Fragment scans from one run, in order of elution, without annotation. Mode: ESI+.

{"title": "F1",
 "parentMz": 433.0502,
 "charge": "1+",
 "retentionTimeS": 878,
 "ions": [[226.051,8],[243.135,8],[244.128,28],[245.129,30],[288.196,14],[371.997,14],[387.258,9],[388.162,14],[389.091,18],[397.127,21],[398.017,33],[415.134,100],[416.077,90],[416.990,18]]}

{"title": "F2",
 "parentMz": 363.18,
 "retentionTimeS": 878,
 "ions": [[156.026,5],[174.195,7],[230.122,71],[299.148,8],[301.159,4],[303.226,4],[309.193,5],[317.030,9],[319.108,5],[327.100,14],[334.954,4],[344.208,13],[345.056,100],[346.118,10]]}

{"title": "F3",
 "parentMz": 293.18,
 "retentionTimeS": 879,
 "ions": [[159.111,4],[164.988,6],[165.999,19],[205.029,3],[215.095,3],[219.045,8],[229.147,5],[233.157,6],[247.137,17],[257.006,12],[265.037,6],[274.186,4],[275.093,100],[276.095,6]]}

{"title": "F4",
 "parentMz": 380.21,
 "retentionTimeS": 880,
 "ions": [[115.945,10],[118.921,7],[190.038,24],[234.107,16],[276.074,100],[317.178,12],[320.136,6],[335.115,16],[338.073,48],[344.191,6],[345.103,11],[362.138,50],[363.056,48],[380.214,9]]}

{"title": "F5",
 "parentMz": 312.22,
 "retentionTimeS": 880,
 "ions": [[159.992,3],[209.011,3],[234.216,2],[248.234,2],[249.202,3],[252.132,100],[253.077,2],[266.098,3],[267.027,48],[268.010,2],[270.160,1],[276.056,4],[294.072,23],[295.054,12]]}

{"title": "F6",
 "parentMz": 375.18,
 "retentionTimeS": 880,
 "ions": [[240.968,5],[248.025,4],[311.193,12],[313.291,5],[315.122,5],[321.368,4],[328.136,5],[329.067,26],[331.205,7],[339.206,14],[347.137,11],[356.283,15],[357.111,100],[358.019,8]]}

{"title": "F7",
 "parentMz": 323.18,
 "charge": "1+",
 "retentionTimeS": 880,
 "ions": [[194.876,3],[235.218,8],[247.099,4],[248.138,33],[259.162,4],[261.097,4],[263.126,5],[277.105,12],[278.054,4],[279.091,5],[281.036,4],[287.167,10],[305.065,100],[306.103,6]]}

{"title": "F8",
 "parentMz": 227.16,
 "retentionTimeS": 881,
 "ions": [[154.923,4],[167.086,5],[168.036,4],[169.134,6],[171.038,5],[181.093,10],[183.169,4],[185.109,5],[191.110,11],[195.123,4],[199.099,16],[209.057,100],[210.036,5],[211.961,3]]}

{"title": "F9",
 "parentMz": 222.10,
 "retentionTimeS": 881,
 "ions": [[88.079,19],[116.030,13],[129.970,22],[143.975,8],[146.884,7],[148.030,80],[176.216,9],[177.035,5],[178.056,8],[179.102,9],[180.089,16],[203.102,15],[204.022,100],[205.026,7]]}

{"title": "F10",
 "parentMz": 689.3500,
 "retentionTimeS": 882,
 "ions": [[475.229,4],[601.487,4],[614.168,4],[625.204,6],[627.403,15],[644.313,8],[648.173,5],[653.092,31],[657.019,5],[658.798,4],[670.777,100],[671.312,49],[672.128,11],[679.259,7]]}

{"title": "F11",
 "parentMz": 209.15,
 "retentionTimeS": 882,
 "ions": [[108.924,7],[121.014,5],[122.928,5],[126.931,7],[138.931,5],[146.992,5],[148.993,15],[150.975,23],[163.089,10],[166.959,15],[173.175,9],[177.112,5],[181.110,13],[191.054,100]]}

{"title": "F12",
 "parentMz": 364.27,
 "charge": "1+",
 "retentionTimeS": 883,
 "ions": [[156.086,3],[174.059,26],[175.100,8],[230.132,100],[231.077,44],[305.164,1],[318.216,1],[319.016,2],[328.192,2],[329.036,1],[345.193,2],[346.218,12],[347.094,6]]}

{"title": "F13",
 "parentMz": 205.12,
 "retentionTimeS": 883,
 "ions": [[123.098,6],[134.921,13],[143.100,9],[145.032,14],[146.984,5],[148.937,32],[159.049,22],[161.044,10],[163.001,46],[175.181,5],[176.099,8],[177.073,50],[187.086,100],[188.019,10]]}

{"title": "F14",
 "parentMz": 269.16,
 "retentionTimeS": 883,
 "ions": [[133.073,5],[141.048,5],[179.054,5],[189.143,4],[201.193,5],[205.100,5],[208.985,6],[222.957,9],[225.129,6],[227.045,8],[233.008,14],[241.008,14],[251.019,100],[252.081,6]]}

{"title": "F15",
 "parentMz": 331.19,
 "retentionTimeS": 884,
 "ions": [[150.902,4],[225.092,7],[251.074,4],[253.086,4],[257.208,6],[267.043,6],[269.188,5],[271.272,7],[285.156,11],[286.983,7],[295.134,17],[303.048,8],[313.152,100],[314.138,7]]}

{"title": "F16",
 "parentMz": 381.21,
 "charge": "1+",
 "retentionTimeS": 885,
 "ions": [[116.039,6],[119.054,8],[190.149,6],[191.057,10],[234.112,6],[235.022,16],[253.187,9],[276.083,25],[277.079,100],[335.141,9],[338.144,11],[339.132,62],[345.108,10],[363.067,62]]}

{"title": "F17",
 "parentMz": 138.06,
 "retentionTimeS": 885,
 "ions": [[69.051,6],[92.964,3],[95.878,100],[96.951,46],[106.091,5],[109.922,25],[111.008,14],[119.920,44],[120.880,30],[122.121,2],[123.111,3]]}

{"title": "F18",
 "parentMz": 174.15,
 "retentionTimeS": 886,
 "ions": [[80.977,1],[98.034,11],[114.009,7],[116.002,7],[128.038,2],[131.924,5],[138.073,5],[146.086,3],[156.118,100]]}

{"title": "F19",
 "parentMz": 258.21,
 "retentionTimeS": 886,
 "ions": [[188.173,9],[198.157,14],[208.060,8],[212.015,32],[213.225,22],[214.152,7],[216.110,18],[223.030,6],[226.166,13],[230.169,27],[240.056,100],[241.049,100],[244.013,7],[249.289,7]]}

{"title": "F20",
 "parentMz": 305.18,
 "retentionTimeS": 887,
 "ions": [[202.963,4],[207.064,4],[241.132,6],[243.159,3],[245.137,10],[247.194,6],[249.190,6],[259.082,11],[263.160,4],[269.099,8],[277.146,4],[286.202,4],[287.022,100],[288.160,4]]}

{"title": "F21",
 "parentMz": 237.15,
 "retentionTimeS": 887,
 "ions": [[99.997,8],[159.038,30],[161.013,5],[163.164,6],[173.060,7],[177.062,32],[179.016,16],[180.938,10],[191.081,24],[193.082,7],[195.161,6],[201.036,7],[209.196,7],[219.042,100]]}

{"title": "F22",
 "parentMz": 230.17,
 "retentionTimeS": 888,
 "ions": [[99.909,4],[155.997,18],[184.210,2],[188.113,1],[194.055,1],[195.010,3],[202.121,3],[212.131,17],[212.984,100],[215.193,2]]}

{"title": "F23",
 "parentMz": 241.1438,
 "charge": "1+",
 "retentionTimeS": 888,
 "ions": [[109.060,20],[134.899,3],[165.024,2],[168.960,3],[179.182,3],[181.044,7],[183.025,14],[195.051,16],[196.945,3],[199.057,7],[205.155,15],[213.057,7],[223.051,100],[224.124,5]]}

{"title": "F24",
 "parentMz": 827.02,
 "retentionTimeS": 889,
 "ions": [[542.452,9],[696.429,6],[767.168,8],[772.374,9],[782.371,21],[783.147,8],[786.879,7],[791.098,9],[803.405,9],[804.390,11],[808.227,100],[809.053,78],[809.632,7],[812.073,12]]}

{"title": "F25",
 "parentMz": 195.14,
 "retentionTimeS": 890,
 "ions": [[106.994,2],[111.094,2],[120.989,12],[133.116,3],[135.054,15],[137.060,16],[138.065,2],[148.987,10],[153.000,7],[159.131,6],[162.951,2],[167.088,5],[177.007,100],[178.002,2]]}

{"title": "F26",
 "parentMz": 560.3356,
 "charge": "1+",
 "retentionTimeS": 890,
 "ions": [[468.127,9],[471.965,3],[486.284,46],[487.290,7],[497.141,4],[506.436,6],[514.244,4],[515.167,6],[516.119,6],[524.276,27],[525.103,4],[541.209,3],[542.261,100],[543.188,30]]}

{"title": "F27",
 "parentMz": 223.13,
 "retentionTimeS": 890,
 "ions": [[98.926,3],[108.979,5],[125.027,4],[149.110,6],[153.091,3],[163.044,18],[165.032,5],[166.995,3],[176.979,18],[181.057,4],[187.147,4],[195.088,7],[204.977,100],[205.939,3]]}

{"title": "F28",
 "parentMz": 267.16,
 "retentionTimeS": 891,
 "ions": [[172.999,3],[183.117,4],[185.149,12],[189.052,4],[193.090,4],[203.006,14],[207.205,16],[209.125,8],[211.000,3],[221.107,17],[231.052,12],[235.117,5],[239.255,4],[249.044,100]]}

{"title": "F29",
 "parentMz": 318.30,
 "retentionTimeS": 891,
 "ions": [[132.124,5],[199.257,5],[255.164,5],[256.174,4],[258.035,6],[272.078,11],[273.045,22],[274.246,18],[276.110,6],[282.118,11],[290.205,7],[291.152,4],[300.121,100],[301.104,22]]}

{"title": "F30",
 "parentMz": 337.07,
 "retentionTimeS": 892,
 "ions": [[173.077,22],[191.205,8],[209.013,6],[272.997,6],[275.163,6],[277.067,3],[290.165,5],[291.169,15],[292.163,4],[301.025,20],[309.128,6],[318.192,26],[319.051,100],[320.170,5]]}

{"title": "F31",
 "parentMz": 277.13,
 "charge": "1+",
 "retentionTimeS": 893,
 "ions": [[148.894,5],[157.053,4],[202.981,100],[215.143,4],[217.199,8],[230.823,60],[231.999,5],[233.067,3],[235.051,9],[241.014,11],[249.040,8],[258.140,5],[259.101,69],[259.981,5]]}

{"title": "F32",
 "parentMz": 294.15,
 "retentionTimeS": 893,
 "ions": [[102.049,2],[219.192,34],[220.078,100],[221.161,19],[234.190,3],[248.152,4],[249.113,4],[250.092,3],[258.151,3],[266.164,9],[275.125,9],[276.057,34],[276.938,34],[294.150,4]]}

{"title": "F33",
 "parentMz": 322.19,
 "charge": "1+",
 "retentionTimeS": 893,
 "ions": [[128.076,7],[146.101,72],[177.013,18],[182.152,6],[234.991,4],[276.115,17],[276.965,100],[278.192,5],[280.272,5],[286.154,6],[294.289,9],[303.350,8],[304.051,91],[305.068,19]]}

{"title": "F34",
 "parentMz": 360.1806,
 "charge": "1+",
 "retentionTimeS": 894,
 "ions": [[214.206,6],[272.222,5],[286.181,4],[288.349,4],[297.054,4],[300.119,5],[314.118,12],[315.136,7],[316.221,6],[319.003,3],[324.175,10],[327.993,4],[342.069,100],[343.005,18]]}

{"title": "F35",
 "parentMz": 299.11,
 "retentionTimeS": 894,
 "ions": [[210.998,27],[217.149,5],[225.052,13],[239.217,11],[241.147,5],[253.103,20],[255.218,6],[256.050,5],[256.964,6],[263.139,10],[270.951,57],[280.162,13],[281.073,100],[281.919,8]]}

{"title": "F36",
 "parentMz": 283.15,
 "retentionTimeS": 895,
 "ions": [[181.031,4],[206.938,2],[211.178,3],[218.979,3],[223.066,16],[224.975,13],[237.208,8],[239.235,3],[241.118,2],[247.172,15],[251.079,2],[255.024,8],[265.132,100],[266.101,4]]}

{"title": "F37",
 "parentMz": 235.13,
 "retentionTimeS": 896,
 "ions": [[135.013,4],[147.000,6],[161.116,14],[171.107,7],[173.072,10],[175.214,17],[179.056,29],[189.097,21],[191.169,12],[193.110,14],[199.168,5],[205.101,4],[207.076,7],[217.082,100]]}

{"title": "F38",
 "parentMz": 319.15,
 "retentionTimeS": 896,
 "ions": [[191.021,6],[227.023,3],[243.215,3],[245.059,8],[255.213,4],[257.164,3],[259.142,4],[273.122,12],[274.131,3],[275.208,3],[276.976,3],[283.129,13],[291.161,3],[301.138,100]]}

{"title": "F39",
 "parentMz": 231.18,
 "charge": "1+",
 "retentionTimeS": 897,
 "ions": [[141.118,3],[171.160,5],[173.062,3],[175.041,22],[185.142,17],[185.960,3],[187.034,6],[189.014,12],[190.041,3],[195.048,3],[199.147,3],[203.133,16],[213.124,66],[213.946,100]]}

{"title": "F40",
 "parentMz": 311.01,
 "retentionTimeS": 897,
 "ions": [[119.093,12],[147.006,35],[164.969,34],[182.982,3],[250.206,3],[251.127,7],[252.165,3],[265.106,11],[266.163,3],[267.073,3],[275.146,6],[283.222,3],[292.876,100],[294.031,4]]}

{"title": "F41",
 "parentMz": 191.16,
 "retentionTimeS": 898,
 "ions": [[100.984,6],[114.973,83],[121.036,5],[130.990,6],[135.046,12],[145.089,6],[146.965,6],[148.083,6],[148.935,27],[149.887,37],[163.046,32],[173.052,100],[174.192,5],[174.972,5]]}

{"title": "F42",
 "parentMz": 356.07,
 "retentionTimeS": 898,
 "ions": [[247.233,8],[271.175,7],[294.230,8],[297.186,8],[310.072,18],[311.102,16],[312.005,6],[314.054,7],[319.075,9],[320.081,9],[328.073,8],[337.119,25],[338.077,100],[338.997,42]]}

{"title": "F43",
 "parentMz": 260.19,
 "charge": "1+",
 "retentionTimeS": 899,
 "ions": [[156.032,58],[200.103,8],[203.107,7],[214.061,8],[215.051,19],[216.083,7],[218.109,42],[219.027,7],[224.108,7],[228.112,10],[232.093,18],[242.095,100],[243.087,25],[245.242,8]]}

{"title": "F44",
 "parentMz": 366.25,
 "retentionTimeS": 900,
 "ions": [[159.011,9],[189.029,15],[207.066,15],[247.070,14],[301.366,7],[302.135,13],[302.912,75],[320.252,12],[320.929,92],[330.135,16],[331.111,24],[347.165,21],[348.128,80],[349.051,100]]}

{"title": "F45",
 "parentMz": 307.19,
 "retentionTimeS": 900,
 "ions": [[178.122,4],[219.183,4],[243.152,5],[247.054,6],[249.278,4],[258.955,4],[261.049,13],[263.047,3],[265.151,5],[271.047,16],[275.179,3],[278.969,5],[289.046,100],[289.968,7]]}

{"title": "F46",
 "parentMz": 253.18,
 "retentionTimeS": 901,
 "ions": [[125.111,3],[142.999,4],[162.934,4],[165.025,3],[178.871,3],[181.031,3],[193.131,8],[197.010,4],[207.029,15],[211.127,3],[217.192,11],[224.979,8],[235.024,100],[236.080,5]]}

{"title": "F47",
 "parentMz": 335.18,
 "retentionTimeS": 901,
 "ions": [[207.112,6],[211.014,3],[260.972,5],[271.062,6],[275.213,6],[277.252,3],[281.226,10],[289.109,15],[291.038,6],[299.130,19],[303.155,4],[307.230,4],[317.083,100],[318.106,4]]}

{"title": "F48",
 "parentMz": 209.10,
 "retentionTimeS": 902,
 "ions": [[135.104,2],[137.056,2],[147.138,2],[148.999,100],[153.095,2],[158.162,16],[163.039,52],[164.077,2],[167.172,8],[173.117,2],[177.022,6],[181.108,5],[191.036,81],[191.979,2]]}

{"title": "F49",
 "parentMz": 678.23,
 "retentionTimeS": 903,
 "ions": [[353.116,9],[473.265,6],[481.105,5],[499.103,88],[531.054,100],[549.026,38],[603.237,12],[614.788,6],[632.117,9],[633.227,6],[642.054,7],[659.230,28],[660.190,56],[661.275,6]]}

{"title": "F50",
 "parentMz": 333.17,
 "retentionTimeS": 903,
 "ions": [[205.196,5],[255.113,2],[256.948,3],[261.124,3],[269.274,3],[273.201,5],[275.135,2],[287.159,10],[289.227,4],[291.220,2],[297.144,19],[305.287,3],[315.045,100],[316.034,6]]}

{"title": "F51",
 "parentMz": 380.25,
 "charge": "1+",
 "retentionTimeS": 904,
 "ions": [[246.109,44],[247.073,100],[276.110,4],[334.134,2],[335.079,2],[338.221,2],[344.183,2],[345.201,2],[362.099,12],[363.114,5]]}

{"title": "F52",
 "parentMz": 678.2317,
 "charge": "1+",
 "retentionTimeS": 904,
 "ions": [[499.045,65],[500.058,26],[531.024,100],[532.103,39],[541.102,8],[549.045,48],[549.973,9],[559.213,6],[603.129,11],[635.335,11],[643.373,7],[646.168,8],[660.107,44],[661.141,52]]}

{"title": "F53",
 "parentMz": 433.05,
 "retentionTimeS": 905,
 "ions": [[243.219,10],[244.069,9],[287.251,6],[368.895,6],[370.998,60],[379.208,6],[387.172,22],[388.141,8],[396.208,10],[397.053,30],[414.181,42],[415.085,100],[416.084,6],[423.836,7]]}

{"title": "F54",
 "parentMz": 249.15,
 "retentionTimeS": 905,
 "ions": [[158.999,3],[161.037,5],[175.094,6],[185.050,3],[189.158,9],[191.129,4],[192.964,11],[203.073,19],[205.020,4],[207.040,8],[213.147,7],[221.047,6],[231.076,100],[231.962,8]]}

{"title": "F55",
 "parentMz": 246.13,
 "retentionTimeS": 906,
 "ions": [[74.983,2],[115.891,2],[133.872,7],[172.058,30],[190.020,100],[200.105,1],[200.927,2],[204.058,3],[214.112,2],[218.203,2],[228.080,18],[229.016,2]]}

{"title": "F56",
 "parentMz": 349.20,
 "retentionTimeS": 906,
 "ions": [[205.167,3],[264.870,3],[270.984,4],[285.143,8],[287.141,5],[289.083,8],[303.167,15],[304.223,3],[305.296,3],[313.053,14],[321.223,6],[330.327,4],[331.037,100],[332.168,6]]}

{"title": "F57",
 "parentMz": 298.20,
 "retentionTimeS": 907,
 "ions": [[102.060,6],[139.012,17],[142.030,18],[159.986,9],[237.963,12],[252.140,68],[253.092,26],[254.160,4],[256.022,5],[262.273,7],[266.049,5],[270.139,100],[280.091,40],[281.032,32]]}

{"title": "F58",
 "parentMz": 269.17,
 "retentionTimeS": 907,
 "ions": [[152.959,8],[161.058,5],[173.138,7],[175.172,4],[177.110,4],[179.145,6],[191.044,6],[201.157,5],[209.023,7],[219.115,5],[223.054,11],[233.124,24],[241.204,9],[251.125,100]]}

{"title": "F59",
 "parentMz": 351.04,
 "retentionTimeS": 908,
 "ions": [[161.166,8],[163.024,5],[179.054,5],[206.014,4],[224.068,4],[273.016,4],[287.009,6],[291.074,7],[305.213,13],[307.135,5],[315.190,10],[332.088,15],[333.033,100],[334.041,5]]}

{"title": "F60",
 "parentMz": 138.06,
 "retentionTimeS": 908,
 "ions": [[68.927,5],[81.930,10],[95.907,100],[109.998,39],[110.859,12],[119.922,40]]}

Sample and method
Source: Spheciospongia vesparium
Instrument: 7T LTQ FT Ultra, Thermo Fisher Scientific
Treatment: exhalent seawater
Method: reverse phase LC, positive ESI, FT-ICR
Setting: near-shore hard bottom reef
Material: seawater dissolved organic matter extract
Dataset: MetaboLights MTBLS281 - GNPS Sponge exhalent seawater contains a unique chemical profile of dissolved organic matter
